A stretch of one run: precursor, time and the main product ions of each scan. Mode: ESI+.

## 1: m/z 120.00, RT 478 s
strong (>30%): 55.054 60.045
medium (5-30%): 53.039 58.065 59.073 67.054 79.059 83.093 91.059 96.049 96.072 100.079 118.086
weak (<5%): 53.002 65.039 81.077 95.065 111.091

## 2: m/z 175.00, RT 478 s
strong (>30%): 51.023 58.065 62.929 63.929 65.039 65.926 70.065 71.049 79.059 81.077 91.059 93.074 95.053 98.100 109.065 120.081 138.993 148.075

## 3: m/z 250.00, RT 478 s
strong (>30%): 59.061
medium (5-30%): 53.039 55.054 65.039 69.992 70.029 79.059 89.066 91.059 93.061 95.053 100.115 105.046 113.034 115.054 182.056 200.066 244.092

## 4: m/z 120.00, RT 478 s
strong (>30%): 55.054 60.045
medium (5-30%): 53.039 56.058 58.065 59.073 65.039 79.059 83.093 91.059 95.053 95.065 96.049 96.072 100.079 118.086
weak (<5%): 63.929 82.060

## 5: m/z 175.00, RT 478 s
strong (>30%): 51.023 53.039 58.065 62.929 63.929 65.039 65.926 70.065 71.049 79.059 81.077 91.059 93.074 95.053 98.100 120.081 138.993 148.075

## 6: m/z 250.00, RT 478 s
strong (>30%): 59.061
medium (5-30%): 53.039 55.054 65.039 69.992 70.029 79.059 89.066 91.059 93.061 95.053 100.115 105.046 113.034 115.054 182.056 200.066 244.092

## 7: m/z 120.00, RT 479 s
strong (>30%): 55.054 60.045
medium (5-30%): 53.039 58.065 59.073 65.039 67.054 79.059 81.077 82.060 83.093 91.059 95.065 96.049 96.072 100.079 111.092 118.086

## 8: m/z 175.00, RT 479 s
strong (>30%): 51.023 58.065 59.049 62.929 63.929 65.039 65.926 70.065 71.049 79.059 81.077 91.059 93.074 95.053 98.100 120.081 138.993 148.075

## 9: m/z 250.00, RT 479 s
strong (>30%): 59.061 113.034
medium (5-30%): 53.039 55.054 65.039 69.992 70.029 79.059 89.066 91.059 93.061 95.053 100.115 106.066 115.054 182.056 200.066 244.092

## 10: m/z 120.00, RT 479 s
strong (>30%): 55.054 60.045
medium (5-30%): 53.039 58.065 59.073 65.039 67.054 79.059 83.093 91.059 95.065 96.049 96.072 100.079 111.092 118.086
weak (<5%): 70.065 81.077

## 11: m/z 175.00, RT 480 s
strong (>30%): 55.054 58.065 59.049 62.929 63.929 65.039 70.065 71.049 79.059 81.077 91.059 93.074 95.053 98.100 109.065 120.081 138.993 148.076

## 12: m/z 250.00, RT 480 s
strong (>30%): 59.061 113.034
medium (5-30%): 53.039 55.054 65.039 69.992 70.029 79.059 89.066 91.059 93.061 95.053 100.115 105.046 115.054 182.056 200.066 244.093

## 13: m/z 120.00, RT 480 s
strong (>30%): 55.054 60.045
medium (5-30%): 53.039 58.065 59.073 62.929 65.039 67.054 79.059 82.060 83.093 91.059 95.053 95.065 96.049 96.072 100.079 118.086

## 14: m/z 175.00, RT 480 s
strong (>30%): 58.065 59.049 62.929 63.929 65.039 65.926 71.049 79.059 81.077 91.059 93.074 95.053 98.100 109.065 120.081 138.993 148.076 163.018

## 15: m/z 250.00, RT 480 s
strong (>30%): 59.061
medium (5-30%): 53.039 55.054 65.039 69.992 70.029 79.059 89.066 91.059 93.061 95.053 100.115 106.066 113.034 115.054 182.056 200.066 244.092

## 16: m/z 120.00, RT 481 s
strong (>30%): 55.054 60.045
medium (5-30%): 53.039 58.065 59.073 65.039 67.054 79.059 82.060 83.093 91.059 95.053 95.065 96.049 96.072 100.079 111.091 118.086

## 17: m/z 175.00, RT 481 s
strong (>30%): 58.065 59.049 62.929 63.929 65.039 71.049 79.059 81.077 91.059 93.074 95.053 98.100 109.065 120.081 138.993 140.991 146.060 148.076

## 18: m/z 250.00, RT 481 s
strong (>30%): 59.061 113.034 244.092
medium (5-30%): 53.039 55.054 65.039 69.992 70.029 79.059 89.066 91.059 93.061 95.053 100.115 105.046 115.054 182.056 200.066

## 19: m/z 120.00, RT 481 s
strong (>30%): 55.054 60.045
medium (5-30%): 53.039 58.065 59.073 62.929 65.039 67.054 79.059 82.060 83.093 91.059 95.053 95.065 96.049 96.072 111.092 118.086

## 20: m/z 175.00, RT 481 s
strong (>30%): 58.065 59.049 62.929 63.929 65.039 70.065 79.059 81.077 91.059 93.074 95.053 97.068 98.100 120.081 138.992 146.060 148.075 163.018

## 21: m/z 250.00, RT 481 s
strong (>30%): 59.061 113.034
medium (5-30%): 53.039 55.054 65.039 69.992 70.029 79.059 89.066 91.059 93.061 95.053 100.115 106.066 115.054 182.056 200.066 244.092

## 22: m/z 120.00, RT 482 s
strong (>30%): 55.054 60.045
medium (5-30%): 53.039 58.065 59.073 65.039 67.054 79.059 82.060 83.093 91.059 95.053 95.065 96.049 96.072 100.079 111.092 118.086

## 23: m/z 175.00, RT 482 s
strong (>30%): 53.039 55.054 58.065 59.049 62.929 63.929 65.039 65.926 79.059 81.077 91.059 93.074 95.053 97.068 98.100 120.081 138.993 148.076

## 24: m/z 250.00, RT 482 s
strong (>30%): 59.061
medium (5-30%): 53.039 55.054 65.039 69.992 70.029 79.059 89.066 91.059 93.061 95.053 100.115 105.046 113.034 115.054 182.056 200.066 244.092

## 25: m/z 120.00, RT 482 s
strong (>30%): 55.054 60.045
medium (5-30%): 53.039 58.065 59.073 65.039 67.054 79.059 81.077 82.060 83.093 91.059 95.053 95.065 96.049 96.072 100.079 118.086

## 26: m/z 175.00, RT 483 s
strong (>30%): 53.039 55.054 58.065 59.049 62.929 63.929 65.039 67.054 79.059 81.077 91.059 93.074 95.053 98.100 109.065 120.081 138.993 148.076

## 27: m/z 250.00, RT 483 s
strong (>30%): 59.061
medium (5-30%): 53.039 55.054 65.039 69.992 70.029 79.059 89.066 91.059 93.061 95.053 100.115 105.046 113.034 115.054 182.056 200.066 244.092

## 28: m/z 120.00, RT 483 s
strong (>30%): 55.054 60.045
medium (5-30%): 53.039 58.065 59.073 65.039 67.054 79.059 82.060 83.093 91.059 95.053 95.065 96.049 96.072 100.079 111.091 118.086

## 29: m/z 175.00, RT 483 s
strong (>30%): 53.039 55.054 58.065 59.049 62.929 63.929 65.039 79.059 81.077 91.059 93.074 95.053 98.100 118.086 120.081 138.993 146.060 148.075

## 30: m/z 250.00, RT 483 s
strong (>30%): 59.061
medium (5-30%): 53.039 55.054 65.039 69.992 70.029 79.059 89.066 91.059 93.061 95.053 100.115 105.046 113.034 115.054 182.056 200.066 244.092

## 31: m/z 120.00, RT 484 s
strong (>30%): 55.054 60.045
medium (5-30%): 53.039 58.065 59.073 65.039 67.054 79.059 82.060 83.093 91.059 95.053 95.065 96.049 96.072 100.079 111.092 118.086

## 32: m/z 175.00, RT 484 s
strong (>30%): 51.023 53.039 58.065 59.049 62.929 63.929 65.039 67.054 79.059 81.077 91.059 93.074 95.053 97.068 98.100 120.081 138.992 148.075

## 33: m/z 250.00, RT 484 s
strong (>30%): 59.061
medium (5-30%): 53.039 55.054 65.039 69.992 70.029 79.059 89.066 91.059 93.061 95.053 100.115 106.066 113.034 115.054 182.056 200.066 244.092

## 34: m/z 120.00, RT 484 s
strong (>30%): 55.054 60.045
medium (5-30%): 53.039 58.065 59.073 65.039 67.054 79.059 82.060 83.093 91.059 95.053 95.065 96.049 96.072 100.079 111.091 118.086

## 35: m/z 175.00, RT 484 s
strong (>30%): 51.023 53.039 55.054 58.065 59.049 62.929 63.929 65.039 67.054 79.059 81.077 91.059 93.074 95.053 98.100 109.065 120.081 138.992

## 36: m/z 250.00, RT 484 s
strong (>30%): 59.061
medium (5-30%): 53.039 55.054 65.039 69.992 70.029 79.059 89.066 91.059 93.061 95.053 100.115 105.046 113.034 115.054 182.056 200.066 244.092

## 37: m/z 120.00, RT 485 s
strong (>30%): 55.054 60.045
medium (5-30%): 53.039 58.065 59.073 65.039 67.054 79.059 81.077 82.060 83.093 91.059 95.053 95.065 96.072 100.079 111.092 118.086

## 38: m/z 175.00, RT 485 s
strong (>30%): 53.039 55.054 58.065 59.049 62.929 63.929 65.039 79.059 81.077 91.059 93.074 95.053 97.068 98.100 109.065 120.081 123.080 138.993

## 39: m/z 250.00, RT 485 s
strong (>30%): 59.061
medium (5-30%): 53.039 55.054 65.039 69.992 70.029 79.059 89.066 91.059 93.074 95.053 100.115 105.046 113.034 115.054 182.056 200.066 244.092

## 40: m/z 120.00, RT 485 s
strong (>30%): 55.054 60.045
medium (5-30%): 53.039 58.065 59.073 65.039 67.054 79.059 81.077 82.060 83.093 91.059 95.053 95.065 96.072 100.079 111.091 118.086

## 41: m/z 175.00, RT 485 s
strong (>30%): 53.039 55.054 58.065 59.049 63.929 65.039 67.054 79.059 81.077 91.059 93.074 95.053 97.068 98.100 109.065 120.081 123.080 138.992

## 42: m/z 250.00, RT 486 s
strong (>30%): 59.061
medium (5-30%): 53.039 55.054 65.039 69.992 70.029 79.059 89.066 91.059 95.053 99.047 100.115 105.046 113.034 115.054 182.056 200.066 244.092

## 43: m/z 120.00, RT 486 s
strong (>30%): 55.054 60.045
medium (5-30%): 53.039 58.065 59.073 65.039 67.054 79.059 81.077 82.060 83.093 91.059 95.053 95.065 96.049 96.072 100.079 118.086

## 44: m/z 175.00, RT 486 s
strong (>30%): 55.054 58.065 59.049 62.929 63.929 65.039 67.054 79.059 81.077 91.059 93.074 95.053 97.068 98.100 107.087 109.065 120.081 138.993

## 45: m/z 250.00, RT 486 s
strong (>30%): 59.061
medium (5-30%): 53.039 55.054 65.039 69.992 70.029 77.041 79.059 89.066 91.059 95.053 99.047 100.115 113.034 115.054 182.056 200.066 244.092

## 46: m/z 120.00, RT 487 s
strong (>30%): 55.054 58.065 60.045
medium (5-30%): 53.039 59.073 65.039 67.054 79.059 82.060 83.093 91.059 95.053 95.065 96.049 96.072 100.079 110.060 118.086

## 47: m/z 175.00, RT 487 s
strong (>30%): 51.023 55.054 58.065 62.929 63.929 65.039 67.054 79.059 81.077 91.059 93.074 95.053 98.100 107.087 109.065 120.081 123.080 138.992

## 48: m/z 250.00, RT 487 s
strong (>30%): 59.061
medium (5-30%): 53.039 55.054 65.039 69.992 70.029 79.059 89.066 91.059 95.053 99.047 100.115 105.046 113.034 115.054 182.056 200.066 244.092

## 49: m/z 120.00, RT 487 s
strong (>30%): 55.054 58.065 60.045
medium (5-30%): 53.039 59.073 65.039 67.054 79.059 82.060 83.093 91.059 95.053 95.065 96.049 96.072 100.079 110.060 118.086

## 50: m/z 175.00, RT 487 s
strong (>30%): 55.054 58.065 62.929 63.929 65.039 67.054 79.059 81.077 91.059 93.074 95.053 97.068 98.100 107.087 109.065 120.081 138.993 148.087

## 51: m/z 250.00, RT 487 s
strong (>30%): 59.061
medium (5-30%): 53.039 55.054 65.039 69.992 70.029 79.059 89.066 91.059 95.053 99.047 100.115 105.046 113.034 115.054 182.056 200.066 244.092

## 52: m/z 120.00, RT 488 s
strong (>30%): 55.054 58.065 60.045
medium (5-30%): 53.039 59.073 65.039 67.054 79.059 81.077 82.060 83.093 91.059 95.053 95.065 96.049 100.079 110.060 118.086

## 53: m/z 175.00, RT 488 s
strong (>30%): 51.023 53.039 55.054 58.065 62.929 63.929 65.039 67.054 79.059 81.077 91.059 93.074 95.053 98.100 107.087 109.065 138.993 148.087

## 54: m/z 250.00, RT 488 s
strong (>30%): 59.061
medium (5-30%): 53.039 55.054 65.039 69.992 70.029 79.059 89.066 91.059 95.053 99.047 100.115 105.046 113.034 115.054 182.056 200.066 244.092

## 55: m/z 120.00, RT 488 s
strong (>30%): 55.054 58.065 60.045
medium (5-30%): 53.039 59.073 62.929 65.039 67.054 79.059 81.077 82.060 83.093 91.059 95.053 95.065 100.079 110.060 118.086

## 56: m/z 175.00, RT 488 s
strong (>30%): 53.039 55.054 58.065 62.929 63.929 65.039 67.054 79.059 81.077 91.059 93.074 95.053 98.100 107.087 109.065 123.080 138.992 148.087

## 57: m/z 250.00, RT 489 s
strong (>30%): 59.061
medium (5-30%): 53.039 55.054 65.039 69.992 70.029 79.059 89.066 91.059 95.053 99.047 100.115 105.046 113.034 115.054 182.056 200.066 244.092

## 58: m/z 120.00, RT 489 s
strong (>30%): 55.054 58.065 60.045
medium (5-30%): 53.039 59.073 65.039 67.054 79.059 81.077 82.060 83.093 91.059 95.053 95.065 96.049 100.079 110.060 118.086

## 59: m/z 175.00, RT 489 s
strong (>30%): 55.054 58.065 59.049 62.929 63.929 65.039 67.054 79.059 81.077 91.059 93.074 95.053 98.100 107.087 109.065 123.080 138.992 148.087

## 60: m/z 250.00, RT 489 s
strong (>30%): 59.061
medium (5-30%): 53.039 55.054 65.039 69.992 70.029 77.041 79.059 89.066 91.059 95.053 99.047 105.046 113.034 115.054 182.056 200.066 244.092

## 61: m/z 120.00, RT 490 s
strong (>30%): 55.054 58.065 60.045
medium (5-30%): 53.039 56.050 59.073 65.039 67.054 79.059 82.060 83.093 91.059 95.053 95.064 96.049 100.079 110.060 118.086

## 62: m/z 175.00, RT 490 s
strong (>30%): 55.054 58.065 59.049 62.929 63.929 65.039 67.054 79.059 81.077 91.059 93.074 95.053 98.100 107.087 109.065 123.080 138.993 148.087

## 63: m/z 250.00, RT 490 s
strong (>30%): 59.061
medium (5-30%): 53.039 55.054 65.039 69.992 70.029 77.041 79.059 89.066 91.059 95.053 99.047 113.034 115.054 162.091 182.056 200.066 244.092

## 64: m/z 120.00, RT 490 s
strong (>30%): 55.054 58.065 60.045
medium (5-30%): 53.039 59.073 65.039 67.054 79.059 81.077 82.060 83.093 91.059 95.053 95.064 96.049 100.079 110.060 118.086

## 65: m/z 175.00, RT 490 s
strong (>30%): 51.023 53.039 55.054 58.065 63.929 65.039 67.054 79.059 81.077 91.059 93.074 95.053 98.100 107.087 109.065 123.080 138.992 148.087

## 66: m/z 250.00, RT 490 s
strong (>30%): 59.061
medium (5-30%): 53.039 55.054 65.039 69.992 70.029 79.059 89.066 91.059 95.053 99.047 105.046 113.034 115.054 162.091 182.056 200.066 244.092

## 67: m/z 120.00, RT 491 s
strong (>30%): 55.054 58.065 60.045
medium (5-30%): 53.039 59.073 65.039 67.054 79.059 81.077 82.060 83.093 91.059 95.053 95.065 96.049 100.079 110.060 118.086

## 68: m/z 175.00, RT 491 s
strong (>30%): 55.054 58.065 63.929 65.039 67.054 79.059 81.077 91.059 93.074 95.053 98.100 107.087 109.065 123.080 138.993 148.087
medium (5-30%): 53.039 62.929

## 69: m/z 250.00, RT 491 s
strong (>30%): 59.061
medium (5-30%): 53.039 55.054 65.039 69.992 70.029 79.059 89.066 91.059 95.053 99.047 105.046 113.034 115.054 162.091 182.056 200.066 244.092

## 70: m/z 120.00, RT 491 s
strong (>30%): 55.054 58.065 60.045
medium (5-30%): 53.039 59.073 65.039 67.054 79.059 81.077 82.060 83.093 91.059 95.053 95.065 96.049 100.079 110.060 118.086

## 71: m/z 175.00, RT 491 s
strong (>30%): 53.039 55.054 58.065 62.929 63.929 65.039 67.054 79.059 81.077 91.059 93.074 95.053 98.100 107.087 109.065 138.993 148.087
medium (5-30%): 123.080

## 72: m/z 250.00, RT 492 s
strong (>30%): 59.061
medium (5-30%): 53.039 55.054 65.039 69.992 70.029 79.059 89.066 91.059 95.053 99.047 105.046 113.034 115.054 162.091 182.056 200.066 244.092

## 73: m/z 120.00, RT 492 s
strong (>30%): 55.054 60.045
medium (5-30%): 53.039 58.065 59.073 65.039 67.054 79.059 81.077 82.060 83.093 91.059 95.053 95.065 96.049 100.079 110.060 118.086

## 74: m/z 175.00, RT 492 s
strong (>30%): 51.023 55.054 58.065 62.929 63.929 65.039 67.054 79.059 81.077 91.059 93.074 95.053 98.100 107.087 109.065 138.993 148.087
medium (5-30%): 53.039

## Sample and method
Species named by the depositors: Air samples (PM2.5)
Acquired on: Q Exactive HF-X
Extract: water (water-soluble organic compounds)
Material: PM2.5 air particulate
Dataset: MCOH LC-Orbitrap HRMS ESI+ WSOC Dataset
